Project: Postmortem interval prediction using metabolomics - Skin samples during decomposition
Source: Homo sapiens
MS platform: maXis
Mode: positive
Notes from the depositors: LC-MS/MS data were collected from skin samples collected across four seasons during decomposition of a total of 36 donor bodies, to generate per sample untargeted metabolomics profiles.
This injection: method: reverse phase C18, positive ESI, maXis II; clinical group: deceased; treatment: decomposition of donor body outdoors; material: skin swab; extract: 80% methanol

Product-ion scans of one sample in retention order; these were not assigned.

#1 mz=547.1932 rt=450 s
545.362 (8) 544.405 (5) 489.304 (7) 338.112 (26) 337.103 (100) 289.174 (6) 279.155 (5) 233.083 (27) 181.072 (5) 125.094 (6)

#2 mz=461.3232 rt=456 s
461.320 (87) 459.334 (45) 445.366 (45) 443.332 (32) 428.341 (49) 427.350 (100) 245.190 (37) 217.126 (40) 191.112 (38) 177.132 (33)

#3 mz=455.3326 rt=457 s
453.342 (100) 452.334 (21) 437.336 (44) 419.249 (24) 253.191 (21) 237.154 (26) 229.149 (22) 199.143 (22) 177.168 (23) 165.086 (22)

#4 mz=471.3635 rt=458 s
469.366 (100) 469.338 (89) 455.353 (40) 455.332 (36) 453.334 (78) 425.340 (46) 217.197 (51) 205.120 (31) 179.111 (37) 135.111 (36)

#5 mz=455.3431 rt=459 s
455.341 (100) 453.332 (35) 439.318 (18) 438.345 (16) 437.344 (30) 437.281 (13) 435.326 (31) 421.296 (13) 411.366 (13) 215.134 (13)

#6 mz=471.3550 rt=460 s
471.358 (100) 469.335 (13) 453.338 (26) 275.155 (8) 261.100 (11) 207.114 (8) 203.186 (12) 135.114 (8) 123.115 (11) 122.105 (9)

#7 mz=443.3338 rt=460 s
443.332 (100) 441.359 (15) 441.301 (57) 425.339 (24) 406.354 (17) 275.279 (15) 192.183 (13) 190.108 (12) 161.986 (12) 133.104 (12)

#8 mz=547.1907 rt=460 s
545.404 (8) 545.360 (9) 339.096 (5) 338.106 (19) 337.106 (100) 337.038 (5) 337.001 (6) 233.075 (14) 233.049 (6) 183.134 (5)

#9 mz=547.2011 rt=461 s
545.404 (11) 545.360 (33) 339.121 (10) 338.107 (25) 337.103 (100) 333.244 (7) 309.287 (15) 279.233 (8) 256.211 (10) 233.081 (24)

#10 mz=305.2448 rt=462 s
305.247 (100) 265.161 (9)

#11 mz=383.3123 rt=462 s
383.307 (100) 367.339 (7) 361.196 (7) 295.229 (7) 237.115 (6) 225.220 (10) 225.095 (8) 127.066 (7) 107.091 (7) 100.078 (7)

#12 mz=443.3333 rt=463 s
443.336 (100) 441.365 (41) 441.335 (26) 428.379 (12) 427.362 (52) 423.341 (22) 253.200 (13) 205.185 (12) 191.096 (15) 177.148 (14)

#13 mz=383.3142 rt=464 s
383.315 (100) 381.104 (21) 370.845 (23) 359.183 (37) 339.315 (21) 338.335 (46) 179.106 (24) 144.078 (20) 130.023 (22) 111.116 (49)

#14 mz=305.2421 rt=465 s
305.241 (100) 240.177 (11) 213.052 (14) 207.178 (17) 179.169 (13)

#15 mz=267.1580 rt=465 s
265.253 (100) 265.137 (51) 249.729 (29) 249.152 (96) 248.247 (51) 247.237 (78) 238.091 (69) 178.158 (25) 95.081 (62)

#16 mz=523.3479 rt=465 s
521.348 (100) 521.264 (25) 337.064 (18) 311.253 (16) 277.180 (14) 267.121 (19) 211.102 (52) 209.193 (16) 203.165 (16) 195.139 (31)

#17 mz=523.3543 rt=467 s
523.349 (100) 521.389 (10) 521.336 (25) 509.410 (8) 358.238 (7) 245.141 (7) 236.173 (6) 233.060 (7) 211.098 (10) 171.116 (7)

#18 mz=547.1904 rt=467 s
545.401 (12) 468.338 (6) 338.109 (18) 337.102 (100) 337.043 (11) 233.077 (11) 211.091 (6) 169.126 (6) 123.115 (5) 109.100 (5)

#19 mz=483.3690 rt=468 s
483.371 (100) 481.435 (30) 481.340 (87) 481.302 (27) 480.336 (24) 445.324 (24) 419.317 (24) 283.182 (31) 239.198 (25) 95.084 (29)

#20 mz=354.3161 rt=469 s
354.317 (100) 349.306 (28) 335.332 (24) 331.291 (98) 314.246 (25) 301.302 (33) 267.198 (27) 261.228 (27) 222.049 (26) 163.150 (32)

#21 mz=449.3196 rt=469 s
449.321 (100) 447.350 (33) 447.319 (18) 431.353 (12) 409.173 (8) 346.245 (8) 337.275 (8) 229.161 (8) 199.146 (7) 198.141 (8)

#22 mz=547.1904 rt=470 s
545.363 (11) 509.356 (7) 339.298 (5) 338.108 (21) 337.100 (100) 321.209 (5) 253.077 (8) 233.077 (13) 233.049 (12) 97.107 (6)

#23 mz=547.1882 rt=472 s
545.397 (9) 511.064 (6) 338.114 (29) 337.099 (100) 262.111 (9) 249.127 (11) 233.078 (18) 221.115 (6) 206.118 (5) 175.088 (8)

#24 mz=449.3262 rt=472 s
449.331 (100) 447.316 (47) 429.332 (18) 429.112 (18) 403.369 (18) 350.183 (18) 297.277 (18) 248.156 (19) 245.181 (16) 233.071 (19)

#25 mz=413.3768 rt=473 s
411.310 (22) 396.366 (31) 395.373 (100) 395.327 (24) 227.177 (22) 217.095 (17) 187.147 (25) 160.123 (18) 158.979 (20) 109.104 (43)

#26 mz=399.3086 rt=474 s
397.260 (56) 380.324 (58) 380.287 (69) 301.253 (66) 225.169 (83) 188.131 (69) 174.139 (97) 163.138 (70) 125.063 (77) 96.040 (100)

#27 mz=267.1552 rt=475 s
267.157 (100) 221.182 (3)

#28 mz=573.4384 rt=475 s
573.436 (100) 571.415 (13) 571.375 (16) 570.459 (12) 570.427 (8) 366.132 (18) 365.134 (55) 337.110 (39) 337.044 (9) 261.104 (19)

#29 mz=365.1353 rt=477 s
365.135 (100) 261.249 (1) 255.233 (1) 255.210 (1) 243.082 (1) 159.113 (1) 119.081 (1)

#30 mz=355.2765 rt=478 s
355.277 (100) 353.274 (22) 332.293 (12) 331.306 (35) 331.284 (29) 253.287 (13) 217.060 (13) 178.161 (11) 117.081 (13) 95.017 (11)

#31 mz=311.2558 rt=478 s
309.178 (78) 309.125 (76) 293.132 (62) 271.266 (97) 240.238 (100) 170.160 (33) 128.099 (38) 100.082 (40) 97.094 (98)

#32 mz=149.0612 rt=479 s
149.062 (100) 105.032 (5)

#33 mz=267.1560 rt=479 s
265.136 (38) 249.138 (100)

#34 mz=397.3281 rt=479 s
397.325 (100) 395.367 (2) 395.327 (3) 395.093 (2) 349.328 (2) 338.098 (3) 337.110 (5) 228.183 (2) 214.163 (2) 170.195 (2)

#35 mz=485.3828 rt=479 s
483.355 (100) 483.259 (47) 468.399 (36) 403.359 (35) 311.253 (43) 298.976 (40) 179.042 (47) 173.080 (34) 137.065 (40) 97.104 (36)

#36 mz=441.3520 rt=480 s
441.355 (100) 439.370 (10) 439.315 (11) 383.321 (11) 281.235 (10) 191.165 (6) 173.118 (7) 149.129 (10) 135.120 (6) 89.063 (7)

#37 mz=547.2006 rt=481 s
545.359 (10) 545.271 (13) 339.114 (14) 338.108 (21) 337.105 (100) 337.039 (11) 275.092 (16) 251.082 (10) 233.085 (10) 233.064 (15)

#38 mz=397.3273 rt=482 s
397.324 (100) 395.361 (10) 338.060 (9) 337.094 (13) 327.235 (10) 225.086 (9) 177.142 (10) 145.092 (9) 135.108 (10) 95.089 (9)

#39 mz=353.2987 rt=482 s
353.300 (100) 351.223 (35) 351.199 (36) 351.161 (26) 351.124 (33) 332.306 (26) 331.295 (39) 295.277 (21) 184.104 (18) 95.088 (21)

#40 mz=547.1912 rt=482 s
545.386 (11) 529.482 (8) 370.336 (9) 338.101 (26) 337.104 (100) 337.025 (16) 275.149 (10) 234.084 (8) 233.072 (9) 151.100 (8)

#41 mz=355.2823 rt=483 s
355.279 (100) 353.291 (51) 332.306 (15) 331.301 (33) 313.288 (13) 303.278 (15) 283.219 (8) 222.043 (8) 167.140 (11) 103.058 (11)

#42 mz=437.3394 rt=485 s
437.338 (100) 435.255 (6) 421.356 (5) 419.329 (6) 401.342 (3) 395.287 (4) 361.234 (3) 287.203 (3) 257.110 (4) 183.140 (3)

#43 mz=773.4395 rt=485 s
773.444 (6) 477.335 (6) 461.321 (5) 460.326 (44) 459.323 (100) 459.244 (8) 365.139 (5) 338.113 (9) 338.085 (6) 337.103 (46)

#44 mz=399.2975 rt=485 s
397.328 (100) 397.282 (62) 383.271 (46) 358.160 (55) 317.263 (43) 291.277 (58) 275.266 (65) 145.098 (63) 111.117 (51) 97.085 (41)

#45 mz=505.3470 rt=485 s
505.348 (100) 503.391 (7) 482.364 (6) 481.359 (17) 464.359 (12) 463.361 (21) 463.328 (15) 365.138 (6) 253.872 (7) 200.140 (7)

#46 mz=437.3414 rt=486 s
435.347 (100) 435.297 (88) 421.368 (42) 361.270 (48) 301.239 (57) 275.190 (47) 231.175 (48) 229.055 (52) 125.079 (56) 95.078 (51)

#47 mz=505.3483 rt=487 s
505.350 (100) 503.427 (24) 503.384 (19) 482.326 (15) 464.374 (35) 464.336 (34) 463.349 (46) 335.318 (21) 200.139 (23) 160.120 (20)

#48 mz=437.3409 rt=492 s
421.368 (81) 419.312 (99) 393.339 (88) 265.202 (95) 259.191 (75) 201.145 (74) 191.176 (100) 175.098 (85) 148.111 (78) 137.132 (93)

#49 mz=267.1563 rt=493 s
267.154 (100) 249.161 (12) 249.138 (10) 233.076 (12) 228.035 (11) 207.065 (8) 192.109 (7) 159.032 (12) 123.119 (10) 95.051 (11)

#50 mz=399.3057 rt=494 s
399.310 (100) 397.399 (39) 397.326 (16) 199.128 (13) 161.120 (17) 149.123 (18) 127.080 (12) 113.067 (20) 105.072 (16) 81.074 (13)

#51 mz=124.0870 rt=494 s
124.087 (100) 107.056 (7)

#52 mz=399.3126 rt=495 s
397.382 (100) 397.219 (61) 382.321 (58) 315.305 (62) 299.272 (62) 207.213 (68) 161.096 (60) 147.116 (78) 135.115 (58) 129.074 (84)

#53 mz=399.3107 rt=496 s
397.372 (100) 397.339 (66) 397.309 (56) 397.274 (60) 382.296 (60) 204.184 (46) 187.988 (48) 187.095 (58) 161.133 (65) 135.118 (62)

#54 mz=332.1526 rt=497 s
249.113 (6) 150.882 (5) 149.063 (100) 149.036 (8) 149.002 (12) 105.038 (25)

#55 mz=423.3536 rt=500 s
421.344 (100) 365.140 (72) 271.234 (57) 217.186 (77) 205.191 (52) 177.163 (74) 159.106 (52) 111.120 (49) 109.105 (89) 95.089 (50)

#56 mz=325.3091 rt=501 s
284.247 (61) 253.243 (57) 233.230 (100) 227.194 (59) 213.188 (82) 167.144 (64) 139.144 (79) 136.998 (69) 111.063 (75) 107.080 (56)

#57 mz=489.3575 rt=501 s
489.364 (97) 487.348 (55) 487.312 (17) 358.199 (16) 349.267 (14) 291.159 (15) 234.094 (17) 233.117 (100) 207.095 (16) 181.132 (17)

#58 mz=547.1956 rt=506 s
545.432 (11) 545.391 (8) 337.103 (100) 291.154 (7) 257.140 (7) 234.069 (11) 233.082 (12) 232.160 (8) 221.141 (7) 113.045 (9)

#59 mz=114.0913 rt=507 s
114.093 (100) 114.070 (25) 114.042 (26)

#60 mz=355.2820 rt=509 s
355.279 (100) 353.052 (7) 336.340 (3) 289.177 (9) 275.949 (6) 266.841 (9) 233.086 (8) 230.146 (11) 222.046 (7) 217.074 (9)

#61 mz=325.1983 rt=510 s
325.201 (100) 323.189 (12) 323.137 (25) 267.151 (15) 265.248 (15) 215.023 (8) 158.972 (27) 133.102 (15)

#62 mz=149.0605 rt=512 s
149.262 (4) 149.094 (19) 149.060 (100) 149.022 (13)

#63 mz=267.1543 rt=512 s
267.157 (100) 265.262 (10) 251.169 (18) 249.240 (13) 249.148 (17) 209.123 (16) 189.095 (16) 97.066 (6)

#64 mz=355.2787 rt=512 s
355.283 (100) 353.234 (4) 351.675 (2) 337.164 (5) 254.192 (5)

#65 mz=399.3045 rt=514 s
397.347 (72) 397.312 (42) 397.278 (74) 314.251 (39) 275.276 (58) 261.107 (70) 139.108 (67) 135.112 (84) 129.075 (100)

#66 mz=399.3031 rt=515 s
397.282 (100) 382.269 (36) 366.310 (46) 338.326 (22) 337.088 (40) 294.003 (44) 207.102 (18) 183.129 (56) 150.056 (19) 132.081 (60)

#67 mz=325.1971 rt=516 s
325.198 (100) 323.199 (8) 323.119 (14) 233.156 (23) 224.057 (20) 207.176 (22) 201.126 (15) 175.009 (23)

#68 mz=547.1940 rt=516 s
545.412 (9) 511.325 (10) 373.237 (13) 338.113 (23) 337.175 (9) 337.100 (100) 337.010 (14) 291.159 (8) 233.080 (24) 185.103 (8)

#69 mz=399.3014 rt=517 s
399.307 (100) 397.396 (8) 381.360 (11) 380.339 (6) 303.290 (11) 301.292 (11) 288.311 (11) 214.078 (3)

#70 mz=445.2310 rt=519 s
443.385 (30) 443.331 (100) 443.289 (40) 443.143 (18) 337.088 (16) 333.103 (20) 315.075 (20) 225.165 (14) 179.092 (24) 96.076 (17)

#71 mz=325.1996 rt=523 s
323.308 (54) 323.263 (43) 323.093 (43) 285.267 (81) 263.125 (44) 261.055 (54) 247.243 (74) 202.867 (69) 171.982 (72) 110.113 (100)

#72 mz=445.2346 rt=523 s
445.237 (91) 443.406 (18) 443.343 (100) 443.316 (66) 443.247 (25) 390.184 (11) 389.167 (33) 259.032 (16) 220.211 (17) 97.097 (13)

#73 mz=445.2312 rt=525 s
445.227 (95) 443.333 (100) 287.103 (18) 277.036 (29) 243.095 (18) 233.098 (20) 223.094 (17) 179.063 (20) 101.073 (19) 95.078 (17)

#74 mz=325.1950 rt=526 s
323.199 (86) 323.147 (25) 309.225 (80) 260.145 (98) 191.076 (71) 161.135 (100)

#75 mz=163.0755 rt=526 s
163.076 (100) 105.031 (27)

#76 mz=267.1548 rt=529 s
265.277 (97) 265.131 (100) 249.187 (90) 249.144 (63) 248.173 (52) 208.999 (99) 135.089 (75) 132.828 (25)

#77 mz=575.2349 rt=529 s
573.393 (11) 366.140 (31) 365.137 (85) 338.103 (23) 337.105 (100) 319.188 (14) 317.170 (12) 261.112 (54) 261.047 (11) 233.077 (13)

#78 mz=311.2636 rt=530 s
309.156 (90) 309.131 (100) 275.205 (67) 209.186 (39) 187.089 (36) 155.141 (17) 149.123 (54) 138.058 (35)

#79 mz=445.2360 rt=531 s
445.240 (100) 443.340 (32) 443.310 (66) 443.170 (15) 409.325 (15) 390.150 (16) 389.162 (23) 315.108 (17) 197.066 (18) 180.170 (15)

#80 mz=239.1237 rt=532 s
222.150 (31) 198.233 (5) 185.127 (17) 167.148 (21) 163.075 (100) 98.038 (13)

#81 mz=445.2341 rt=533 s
445.232 (100) 443.330 (66) 443.298 (40) 443.256 (12) 389.165 (27) 267.158 (11) 260.029 (12) 215.146 (11) 123.076 (16) 113.134 (14)

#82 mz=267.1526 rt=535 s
265.143 (33) 250.165 (54) 249.145 (100) 222.829 (53) 196.056 (55) 195.189 (71) 105.064 (87)

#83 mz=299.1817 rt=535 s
299.186 (100) 297.244 (20) 281.183 (18) 279.146 (15) 265.245 (16) 253.182 (19) 253.139 (23) 245.233 (16) 170.021 (19) 154.131 (18)

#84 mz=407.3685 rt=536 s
407.373 (100) 339.098 (19) 217.196 (33) 213.162 (16) 204.177 (32) 203.175 (30) 173.143 (16) 172.123 (16) 123.068 (19) 107.088 (17)

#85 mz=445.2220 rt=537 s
443.330 (100) 443.302 (75) 389.161 (37) 385.373 (27) 333.116 (37) 316.086 (39) 315.103 (50) 233.072 (67) 182.102 (30) 179.071 (44)

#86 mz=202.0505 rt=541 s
202.052 (100) 162.904 (3) 133.986 (16)

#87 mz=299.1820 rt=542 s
299.186 (100) 280.177 (15) 253.158 (14) 252.881 (10) 241.078 (13) 215.003 (18) 189.158 (14) 153.088 (21) 141.064 (15) 88.048 (17)

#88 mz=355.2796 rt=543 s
355.279 (100) 353.264 (5) 339.179 (7) 337.267 (6) 336.198 (6) 330.009 (10) 222.053 (4)

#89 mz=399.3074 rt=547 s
399.306 (100) 397.330 (9) 396.372 (11) 338.351 (9) 337.101 (10) 337.066 (10) 267.163 (13) 163.076 (12) 123.116 (12) 105.034 (9)

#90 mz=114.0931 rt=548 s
114.091 (100) 114.068 (16) 114.047 (16) 114.034 (18)

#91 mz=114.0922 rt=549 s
114.091 (100) 114.073 (15) 114.023 (15) 113.072 (19) 113.058 (12)

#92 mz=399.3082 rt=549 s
399.305 (100) 396.022 (5) 341.227 (4) 337.095 (8) 285.052 (4) 197.099 (7) 187.142 (9) 158.090 (6) 97.105 (6)

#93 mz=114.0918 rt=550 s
114.094 (100) 113.961 (19)

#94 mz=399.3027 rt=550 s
397.290 (91) 381.318 (68) 338.108 (74) 337.107 (78) 289.206 (80) 281.216 (64) 243.176 (64) 233.067 (65) 163.078 (100) 86.103 (94)

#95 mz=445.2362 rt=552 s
445.233 (100) 443.332 (77) 443.268 (26) 412.338 (13) 359.971 (25) 343.168 (13) 333.107 (24) 261.097 (14) 244.128 (14) 179.066 (28)

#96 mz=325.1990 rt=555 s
325.200 (100) 267.163 (33) 267.093 (10) 266.268 (13) 233.160 (13) 213.035 (12) 213.002 (17) 212.152 (13) 174.133 (14)

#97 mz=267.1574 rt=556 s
267.155 (100) 250.205 (8) 249.131 (5) 227.144 (6) 185.109 (11)

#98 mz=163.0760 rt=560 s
163.078 (100) 122.057 (13) 105.034 (26)

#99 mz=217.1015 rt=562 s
217.103 (100) 199.155 (11) 170.110 (9) 148.071 (15)

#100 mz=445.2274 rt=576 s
445.232 (100) 443.332 (35) 443.287 (10) 443.136 (11) 365.278 (7) 345.183 (7) 306.315 (11) 260.030 (7) 212.965 (8) 197.079 (7)

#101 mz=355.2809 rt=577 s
355.282 (100) 353.224 (3) 353.094 (7) 277.189 (11) 251.233 (5)

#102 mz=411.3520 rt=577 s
409.359 (73) 409.270 (61) 390.183 (70) 328.267 (74) 290.196 (61) 185.135 (73) 152.080 (100) 123.085 (67) 107.082 (74) 97.046 (54)

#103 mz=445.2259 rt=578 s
443.324 (100) 390.170 (21) 389.145 (22) 276.137 (31) 259.023 (28) 258.992 (23) 211.040 (34) 183.135 (23) 179.073 (26) 150.064 (20)

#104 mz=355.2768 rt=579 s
355.278 (100) 353.363 (5) 353.281 (8) 353.189 (4) 312.232 (11) 279.191 (5) 236.172 (5) 223.051 (4) 221.146 (7) 105.034 (10)

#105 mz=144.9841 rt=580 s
131.960 (8) 121.966 (100) 103.959 (7) 88.074 (12)

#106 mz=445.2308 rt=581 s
445.226 (100) 443.319 (63) 389.168 (22) 379.956 (14) 337.075 (18) 287.150 (15) 279.115 (12) 180.050 (14) 179.056 (12) 132.086 (13)

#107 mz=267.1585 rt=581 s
267.155 (100) 265.033 (7) 249.142 (7) 244.992 (8) 234.194 (6) 207.140 (17) 140.147 (3) 139.118 (8)

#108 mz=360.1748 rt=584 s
358.292 (8) 343.179 (11) 343.095 (13) 318.082 (8) 164.076 (8) 163.071 (100) 113.068 (13) 105.033 (13)

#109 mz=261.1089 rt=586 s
243.161 (100) 205.358 (16)

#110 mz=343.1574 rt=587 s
341.240 (12) 341.192 (15) 341.071 (16) 239.157 (6) 164.166 (3) 163.076 (100) 163.051 (15) 106.036 (14) 105.037 (19)

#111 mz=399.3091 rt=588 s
399.308 (100) 397.261 (7) 397.213 (13) 339.100 (8) 339.079 (9) 338.076 (13) 337.108 (27) 211.243 (18) 110.073 (9)

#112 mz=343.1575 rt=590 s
341.256 (8) 341.233 (13) 341.203 (8) 260.067 (12) 164.013 (6) 163.076 (100) 105.032 (20)

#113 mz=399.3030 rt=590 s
399.309 (100) 397.254 (5) 397.118 (4) 338.138 (9) 337.098 (8) 333.145 (9) 316.788 (4) 261.113 (7) 233.078 (11) 229.050 (9)

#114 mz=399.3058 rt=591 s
399.308 (100) 338.117 (14) 337.089 (9) 314.039 (10) 200.824 (10) 186.900 (6) 181.085 (6) 175.145 (6) 155.094 (8) 135.104 (6)

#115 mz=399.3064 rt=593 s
399.305 (100) 397.358 (9) 339.116 (5) 337.125 (12) 337.101 (7) 336.344 (13) 330.032 (7) 233.071 (10) 197.948 (6) 158.805 (3)

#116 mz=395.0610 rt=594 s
393.303 (6) 393.204 (16) 377.263 (9) 347.008 (12) 339.099 (8) 338.112 (39) 337.157 (10) 337.103 (100) 197.120 (8) 80.949 (11)

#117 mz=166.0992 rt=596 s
148.043 (85) 124.086 (77) 107.066 (100) 107.049 (82)

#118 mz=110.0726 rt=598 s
110.073 (100) 99.951 (65) 99.890 (12) 99.090 (14) 99.004 (39) 98.945 (12) 90.945 (34) 89.966 (7) 87.008 (53) 77.997 (25)
